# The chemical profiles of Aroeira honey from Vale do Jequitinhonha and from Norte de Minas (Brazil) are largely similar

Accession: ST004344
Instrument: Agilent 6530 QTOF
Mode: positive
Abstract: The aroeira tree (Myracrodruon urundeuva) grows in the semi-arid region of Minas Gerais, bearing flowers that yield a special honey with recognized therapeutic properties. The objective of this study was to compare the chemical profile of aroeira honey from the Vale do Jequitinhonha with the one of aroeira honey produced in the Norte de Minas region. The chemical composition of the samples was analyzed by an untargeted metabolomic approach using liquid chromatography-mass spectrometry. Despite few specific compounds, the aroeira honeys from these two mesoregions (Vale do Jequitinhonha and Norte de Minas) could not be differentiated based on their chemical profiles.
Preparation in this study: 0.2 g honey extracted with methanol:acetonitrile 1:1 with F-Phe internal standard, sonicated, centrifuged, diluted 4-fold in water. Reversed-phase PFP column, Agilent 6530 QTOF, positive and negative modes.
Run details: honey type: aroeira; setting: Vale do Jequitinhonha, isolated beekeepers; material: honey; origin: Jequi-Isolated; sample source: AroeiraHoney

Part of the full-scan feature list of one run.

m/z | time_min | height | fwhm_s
116.071 | 2.63 | 2.3e5 | 4
458.187 | 2.63 | 1.2e4 | 4
782.293 | 2.63 | 6.3e3 | 3
1028.317 | 2.64 | 1.7e4 | 5
174.113 | 2.64 | 1.7e4 | 6
1036.303 | 2.64 | 1.2e4 | 4
527.159 | 2.65 | 3.7e5 | 9
776.234 | 2.65 | 3.7e4 | 6
524.150 | 2.65 | 3.6e4 | 9
543.132 | 2.65 | 2.0e4 | 9
140.068 | 2.65 | 1.6e4 | 5
162.113 | 2.65 | 1.3e4 | 4
784.220 | 2.65 | 1.2e4 | 5
1031.326 | 2.65 | 1.0e4 | 4
296.126 | 2.65 | 9.7e3 | 5
768.245 | 2.65 | 7.0e3 | 6
644.237 | 2.65 | 5.9e3 | 3
482.185 | 2.66 | 8.0e3 | 5
695.207 | 2.66 | 1.3e4 | 5
857.762 | 2.66 | 5.7e3 | 9
365.106 | 2.67 | 8.0e5 | 10
605.177 | 2.67 | 7.3e3 | 4
335.095 | 2.68 | 1.4e4 | 5
497.147 | 2.68 | 1.3e4 | 4
353.092 | 2.68 | 8.2e3 | 7
216.123 | 2.69 | 1.1e4 | 5
362.598 | 2.69 | 1.0e4 | 7
378.176 | 2.69 | 6.9e3 | 5
409.131 | 2.69 | 5.6e3 | 5
443.124 | 2.70 | 3.7e4 | 6
168.066 | 2.70 | 2.2e4 | 2
360.161 | 2.70 | 1.2e4 | 3
525.152 | 2.70 | 6.8e3 | 13
614.181 | 2.70 | 6.5e3 | 7
272.066 | 2.71 | 2.7e4 | 8
128.071 | 2.71 | 1.8e4 | 9
214.107 | 2.71 | 9.4e3 | 10
559.095 | 2.71 | 8.5e3 | 5
144.102 | 2.71 | 6.7e3 | 3
277.001 | 2.71 | 6.5e3 | 10
435.133 | 2.71 | 6.1e3 | 6
138.055 | 2.71 | 7.6e5 | 6
260.113 | 2.71 | 3.5e5 | 8
278.124 | 2.71 | 1.1e5 | 9
362.097 | 2.71 | 3.5e4 | 8
160.037 | 2.71 | 1.5e4 | 4
232.119 | 2.71 | 1.4e4 | 11
354.104 | 2.71 | 8.6e3 | 4
116.047 | 2.71 | 7.5e3 | 4
155.021 | 2.71 | 5.7e3 | 21
242.103 | 2.72 | 1.5e4 | 10
300.106 | 2.72 | 1.1e4 | 7
273.073 | 2.72 | 6.3e3 | 6
130.086 | 2.73 | 2.9e4 | 6
191.039 | 2.73 | 2.0e4 | 17
281.071 | 2.73 | 1.5e4 | 11
182.034 | 2.73 | 9.6e3 | 17
203.053 | 2.74 | 5.8e4 | 27
200.044 | 2.74 | 1.1e4 | 13
707.221 | 2.74 | 9.3e3 | 8
259.040 | 2.74 | 6.1e3 | 20
170.997 | 2.75 | 1.1e4 | 22
158.997 | 2.75 | 6.8e3 | 30
385.092 | 2.75 | 6.0e3 | 20
186.969 | 2.76 | 8.7e3 | 21
216.980 | 2.76 | 6.4e3 | 23
157.008 | 2.77 | 7.2e3 | 25
296.076 | 2.80 | 8.8e3 | 6
112.050 | 2.81 | 9.1e3 | 4
111.045 | 2.82 | 1.7e4 | 6
115.039 | 2.82 | 8.6e3 | 14
139.039 | 2.82 | 7.0e3 | 4
292.139 | 2.82 | 9.1e3 | 9
206.044 | 2.82 | 7.9e3 | 6
189.008 | 2.82 | 6.5e3 | 8
233.064 | 2.83 | 7.7e4 | 6
215.050 | 2.83 | 7.9e3 | 7
125.071 | 2.85 | 6.0e3 | 9
395.116 | 2.86 | 3.6e4 | 7
319.064 | 2.87 | 5.7e3 | 10
379.121 | 2.88 | 4.4e4 | 18
440.176 | 2.88 | 5.9e3 | 12
363.090 | 2.88 | 2.7e4 | 6
108.045 | 2.90 | 1.6e4 | 8
236.150 | 2.92 | 3.0e4 | 6
291.105 | 2.93 | 7.8e3 | 11
347.095 | 2.94 | 6.0e4 | 11
110.976 | 2.94 | 1.3e4 | 42
435.058 | 2.95 | 6.1e3 | 21
144.102 | 2.96 | 2.5e4 | 5
380.125 | 2.96 | 6.7e3 | 19
345.080 | 2.97 | 7.5e3 | 7
289.090 | 2.98 | 1.9e4 | 18
126.091 | 2.98 | 6.4e3 | 10
349.111 | 2.99 | 3.4e4 | 9
335.095 | 2.99 | 9.5e3 | 6
217.069 | 3.00 | 1.3e4 | 14
317.121 | 3.03 | 9.1e3 | 5
305.084 | 3.03 | 6.7e3 | 18
317.086 | 3.03 | 6.3e3 | 11
172.097 | 3.05 | 6.2e3 | 6
130.086 | 3.10 | 3.4e4 | 4
106.066 | 3.10 | 9.2e3 | 3
407.116 | 3.10 | 7.2e3 | 6
149.023 | 3.11 | 6.7e4 | 4
301.141 | 3.11 | 3.1e4 | 4
922.010 | 3.11 | 1.8e4 | 6
119.035 | 3.11 | 1.1e4 | 5
136.062 | 3.12 | 9.2e4 | 5
245.064 | 3.13 | 1.2e4 | 5
234.135 | 3.14 | 7.2e3 | 9
262.129 | 3.15 | 1.8e5 | 9
216.123 | 3.15 | 1.9e4 | 9
275.074 | 3.15 | 1.8e4 | 20
280.140 | 3.15 | 3.0e4 | 9
244.118 | 3.16 | 1.2e4 | 10
123.055 | 3.17 | 9.8e3 | 4
274.165 | 3.19 | 6.9e3 | 6
218.139 | 3.20 | 1.2e4 | 5
124.040 | 3.20 | 1.0e4 | 4
144.102 | 3.28 | 4.5e4 | 4
245.064 | 3.35 | 2.2e4 | 3
217.068 | 3.35 | 8.2e3 | 3
128.071 | 3.36 | 1.1e5 | 3
218.139 | 3.37 | 1.1e5 | 4
236.150 | 3.37 | 3.0e4 | 4
407.116 | 3.37 | 1.1e4 | 3
124.040 | 3.37 | 1.1e4 | 3
442.193 | 3.37 | 6.7e3 | 3
292.149 | 3.37 | 6.1e3 | 3
437.126 | 3.37 | 5.7e3 | 4
314.085 | 3.38 | 4.4e4 | 3
303.069 | 3.38 | 2.6e4 | 3
238.072 | 3.38 | 2.1e4 | 3
130.051 | 3.38 | 1.4e4 | 3
256.155 | 3.38 | 1.2e4 | 5
383.144 | 3.38 | 1.1e4 | 3
274.093 | 3.38 | 1.1e4 | 2
110.061 | 3.38 | 9.1e3 | 3
290.159 | 3.38 | 6.4e3 | 9
150.091 | 3.38 | 5.9e3 | 3
363.092 | 3.39 | 7.1e3 | 4
290.162 | 3.39 | 6.8e3 | 7
338.124 | 3.40 | 3.1e4 | 4
329.085 | 3.41 | 2.2e4 | 6
301.142 | 3.42 | 2.8e4 | 5
106.066 | 3.42 | 9.4e3 | 3
106.066 | 3.67 | 1.0e4 | 4
149.024 | 3.68 | 7.6e4 | 6
301.142 | 3.68 | 4.5e4 | 5
338.124 | 3.89 | 2.0e4 | 24
275.111 | 3.91 | 7.9e3 | 11
106.066 | 3.94 | 7.1e3 | 3
121.051 | 4.10 | 9.5e3 | 79
106.066 | 4.12 | 5.8e3 | 3
113.035 | 4.17 | 5.7e3 | 6
413.267 | 4.19 | 7.8e3 | 140
275.111 | 4.24 | 6.7e3 | 9
110.976 | 4.25 | 6.4e3 | 12
268.105 | 4.29 | 1.7e4 | 11
136.062 | 4.30 | 3.4e4 | 11
106.066 | 4.33 | 6.5e3 | 4
106.065 | 4.50 | 6.9e3 | 4
268.105 | 4.66 | 2.2e4 | 7
136.062 | 4.67 | 3.8e4 | 7
106.066 | 4.72 | 6.0e3 | 3
327.127 | 4.79 | 1.1e4 | 21
136.931 | 4.82 | 6.3e3 | 192
326.124 | 4.82 | 6.1e4 | 25
344.135 | 4.83 | 2.5e4 | 26
121.063 | 4.83 | 1.8e4 | 8
146.060 | 4.87 | 3.2e4 | 9
300.144 | 4.96 | 9.2e3 | 32
182.081 | 4.97 | 1.5e4 | 6
132.102 | 4.97 | 7.9e3 | 7
329.085 | 4.98 | 5.7e3 | 10
301.142 | 4.98 | 3.7e4 | 6
922.010 | 4.98 | 2.1e4 | 40
106.066 | 4.98 | 9.3e3 | 3
150.027 | 4.98 | 6.1e3 | 9
136.076 | 5.00 | 1.3e5 | 8
165.055 | 5.00 | 3.8e4 | 7
147.044 | 5.00 | 2.0e4 | 7
123.044 | 5.01 | 8.0e4 | 7
119.049 | 5.01 | 3.1e4 | 7
282.134 | 5.04 | 1.3e4 | 33
294.155 | 5.09 | 2.4e4 | 21
230.139 | 5.11 | 7.8e3 | 21
276.145 | 5.12 | 1.1e5 | 19
121.051 | 5.12 | 9.2e3 | 31
258.134 | 5.23 | 7.7e3 | 21
146.060 | 5.43 | 4.8e4 | 6
106.066 | 5.44 | 7.3e3 | 3
338.124 | 5.47 | 1.8e4 | 5
383.146 | 5.55 | 1.1e4 | 7
152.057 | 5.56 | 1.0e4 | 6
137.046 | 5.57 | 7.5e3 | 6
121.064 | 5.63 | 6.2e4 | 5
275.110 | 5.66 | 1.4e4 | 6
146.059 | 5.68 | 7.2e3 | 5
174.055 | 5.72 | 2.9e4 | 5
232.154 | 5.80 | 6.0e4 | 28
250.165 | 5.80 | 2.6e4 | 27
233.157 | 5.83 | 8.1e3 | 28
140.070 | 5.85 | 6.5e3 | 6
106.065 | 5.86 | 6.2e3 | 4
160.075 | 5.93 | 1.0e4 | 5
106.065 | 6.00 | 5.9e3 | 4
121.063 | 6.09 | 7.7e3 | 3
121.051 | 6.14 | 9.2e3 | 37
106.065 | 6.21 | 8.2e3 | 3
310.129 | 6.25 | 9.2e4 | 5
292.118 | 6.25 | 3.1e4 | 5
160.075 | 6.28 | 9.6e4 | 4
130.064 | 6.29 | 7.6e3 | 4
174.149 | 6.37 | 8.7e5 | 6
347.290 | 6.37 | 6.5e3 | 3
311.074 | 6.38 | 9.8e3 | 4
282.133 | 6.54 | 2.3e4 | 14
178.086 | 6.54 | 1.4e4 | 13
161.068 | 6.54 | 1.0e4 | 12
328.140 | 6.55 | 3.6e5 | 14
264.123 | 6.55 | 5.7e4 | 14
372.103 | 6.55 | 5.8e3 | 16
310.130 | 6.55 | 1.1e6 | 15
292.118 | 6.55 | 8.0e4 | 14
132.080 | 6.55 | 1.4e4 | 12
109.028 | 6.57 | 8.7e3 | 4
350.121 | 6.60 | 2.5e5 | 9
490.192 | 6.60 | 5.2e4 | 10
120.088 | 6.61 | 1.2e6 | 4
149.059 | 6.61 | 2.8e4 | 6
105.069 | 6.61 | 2.7e4 | 6
472.181 | 6.61 | 1.7e4 | 10
103.054 | 6.62 | 5.5e5 | 5
121.084 | 6.62 | 4.7e5 | 5
107.049 | 6.62 | 2.1e5 | 6
166.086 | 6.62 | 1.2e5 | 6
131.049 | 6.62 | 1.2e5 | 5
512.174 | 6.62 | 2.4e4 | 7
105.044 | 6.62 | 1.9e4 | 5
369.112 | 6.62 | 1.5e4 | 4
366.094 | 6.62 | 1.4e4 | 12
118.065 | 6.62 | 1.3e4 | 5
534.190 | 6.62 | 9.2e3 | 4
119.072 | 6.63 | 2.4e4 | 5
531.165 | 6.63 | 8.9e3 | 5
204.033 | 6.63 | 8.4e3 | 7
210.049 | 6.63 | 7.3e3 | 5
102.046 | 6.63 | 6.4e3 | 5
320.123 | 6.69 | 6.0e3 | 3
242.100 | 6.73 | 7.8e3 | 4
220.118 | 6.73 | 6.5e3 | 4
189.065 | 6.75 | 6.4e3 | 4
389.178 | 6.76 | 8.1e3 | 4
302.113 | 6.83 | 3.7e4 | 4
320.124 | 6.84 | 2.2e4 | 4
110.071 | 6.84 | 6.1e3 | 4
160.075 | 6.86 | 1.3e4 | 7
191.117 | 6.87 | 1.2e4 | 4
130.065 | 6.87 | 1.1e4 | 5
175.086 | 6.87 | 8.0e3 | 12
280.118 | 6.88 | 1.3e4 | 6
367.150 | 6.89 | 1.2e4 | 4
203.052 | 6.91 | 6.9e3 | 75
158.059 | 6.94 | 5.6e3 | 10
389.178 | 6.95 | 2.0e4 | 4
335.124 | 7.07 | 9.0e3 | 3
178.086 | 7.11 | 1.0e4 | 5
106.067 | 7.14 | 6.8e3 | 9
105.070 | 7.14 | 5.8e4 | 4
122.096 | 7.15 | 1.4e4 | 7
331.129 | 7.15 | 6.0e3 | 4
266.138 | 7.19 | 2.8e4 | 16
284.149 | 7.20 | 1.2e4 | 16
173.107 | 7.23 | 9.4e3 | 6
227.125 | 7.25 | 3.1e4 | 4
148.075 | 7.27 | 1.6e4 | 4
121.064 | 7.28 | 1.0e4 | 4
160.075 | 7.30 | 9.6e3 | 4
191.117 | 7.30 | 6.1e3 | 3
154.086 | 7.31 | 6.2e3 | 6
138.071 | 7.33 | 2.0e5 | 4
125.039 | 7.33 | 2.4e4 | 4
118.065 | 7.33 | 1.5e4 | 4
170.080 | 7.33 | 9.4e3 | 4
121.046 | 7.34 | 2.3e4 | 5
242.150 | 7.34 | 1.4e4 | 4
184.076 | 7.34 | 8.4e3 | 4
263.125 | 7.35 | 1.7e4 | 4
223.132 | 7.35 | 5.7e3 | 4
153.091 | 7.36 | 1.7e4 | 4
428.181 | 7.42 | 8.0e3 | 4
395.181 | 7.45 | 1.1e4 | 4
216.101 | 7.46 | 6.2e4 | 4
159.066 | 7.46 | 1.1e4 | 4
158.060 | 7.47 | 3.5e4 | 4
130.065 | 7.47 | 1.6e4 | 5
176.106 | 7.47 | 9.6e3 | 5
121.051 | 7.50 | 7.7e3 | 3
146.060 | 7.52 | 6.4e3 | 4
136.930 | 7.52 | 5.6e3 | 131
373.183 | 7.56 | 6.6e3 | 4
529.152 | 7.57 | 2.6e4 | 4
309.096 | 7.57 | 6.6e3 | 4
121.063 | 7.57 | 1.0e4 | 3
367.099 | 7.57 | 8.3e3 | 6
520.202 | 7.59 | 6.2e3 | 9
300.180 | 7.68 | 3.2e4 | 4
380.131 | 7.69 | 7.7e3 | 9
358.149 | 7.70 | 6.9e4 | 11
340.139 | 7.71 | 1.4e5 | 10
322.128 | 7.71 | 5.8e3 | 11
175.086 | 7.72 | 6.0e3 | 4
105.069 | 7.73 | 1.9e4 | 5
220.133 | 7.73 | 1.1e4 | 6
367.100 | 7.73 | 8.8e3 | 11
162.055 | 7.74 | 9.6e3 | 4
529.154 | 7.77 | 6.9e3 | 4
290.159 | 7.78 | 3.8e4 | 9
308.170 | 7.78 | 1.7e4 | 9
360.105 | 7.79 | 1.2e4 | 4
242.942 | 7.79 | 5.8e3 | 325
261.130 | 7.80 | 1.5e4 | 12
227.125 | 7.84 | 9.0e3 | 4
118.065 | 7.86 | 1.1e4 | 4
157.076 | 7.86 | 7.8e3 | 4
337.139 | 7.87 | 6.6e3 | 21
121.051 | 7.89 | 7.6e3 | 12
149.023 | 7.90 | 7.7e4 | 4
301.140 | 7.90 | 6.1e4 | 4
106.065 | 7.90 | 6.9e3 | 3
123.043 | 7.95 | 1.5e4 | 5
289.118 | 7.95 | 8.6e3 | 4
150.091 | 7.96 | 3.9e5 | 4
137.059 | 7.96 | 3.7e5 | 4
179.070 | 7.96 | 2.6e5 | 4
133.064 | 7.96 | 1.2e5 | 4
109.064 | 7.96 | 7.0e4 | 4
135.079 | 7.96 | 5.6e4 | 4
161.059 | 7.96 | 4.6e4 | 4
196.096 | 7.96 | 3.0e4 | 4
121.064 | 7.96 | 2.5e4 | 4
118.064 | 7.96 | 2.0e4 | 4
105.069 | 7.96 | 1.8e4 | 4
119.071 | 7.96 | 8.6e3 | 5
103.054 | 7.96 | 8.0e3 | 4
123.080 | 7.96 | 7.9e3 | 5
118.041 | 7.96 | 7.5e3 | 4
240.061 | 7.96 | 5.7e3 | 4
360.105 | 7.97 | 6.6e3 | 8
323.159 | 7.99 | 5.9e3 | 4
529.152 | 8.03 | 1.8e4 | 4
272.091 | 8.03 | 6.4e3 | 3
309.096 | 8.05 | 6.4e3 | 7
367.099 | 8.06 | 1.4e4 | 8
132.080 | 8.09 | 8.5e3 | 4
178.085 | 8.10 | 6.4e3 | 4
132.044 | 8.11 | 6.2e3 | 4
121.050 | 8.17 | 8.9e3 | 31
389.177 | 8.23 | 1.6e4 | 4
367.149 | 8.26 | 5.2e4 | 7
349.139 | 8.26 | 5.0e4 | 7
229.096 | 8.26 | 6.0e3 | 7
144.080 | 8.28 | 9.1e3 | 10
299.102 | 8.28 | 3.6e4 | 4
317.185 | 8.28 | 6.2e3 | 3
323.159 | 8.29 | 2.9e4 | 12
190.122 | 8.30 | 2.7e4 | 6
236.127 | 8.31 | 1.8e4 | 5
265.108 | 8.35 | 1.2e4 | 4
106.065 | 8.36 | 1.2e4 | 3
149.022 | 8.37 | 9.6e4 | 5
301.141 | 8.37 | 7.6e4 | 5
922.010 | 8.37 | 3.2e4 | 13
345.145 | 8.38 | 7.0e3 | 4
305.154 | 8.43 | 3.0e4 | 6
227.125 | 8.44 | 1.2e4 | 4
190.122 | 8.45 | 7.1e3 | 4
319.129 | 8.49 | 3.2e4 | 4
317.113 | 8.49 | 1.8e4 | 7
389.177 | 8.50 | 1.7e4 | 9
299.102 | 8.52 | 1.9e4 | 4
144.080 | 8.58 | 1.5e5 | 5
188.070 | 8.59 | 5.1e5 | 4
146.059 | 8.59 | 1.4e5 | 4
159.091 | 8.59 | 4.8e4 | 4
132.080 | 8.59 | 4.6e4 | 4
118.064 | 8.59 | 4.5e4 | 4
345.144 | 8.59 | 1.2e4 | 4
115.054 | 8.59 | 7.0e3 | 4
243.044 | 8.59 | 6.0e3 | 5
160.075 | 8.59 | 5.9e3 | 5
249.060 | 8.59 | 5.6e3 | 4
170.059 | 8.60 | 2.9e4 | 4
143.072 | 8.60 | 2.6e4 | 4
130.064 | 8.60 | 1.8e4 | 5
205.096 | 8.60 | 1.4e4 | 4
142.064 | 8.60 | 1.3e4 | 4
117.058 | 8.60 | 1.0e4 | 3
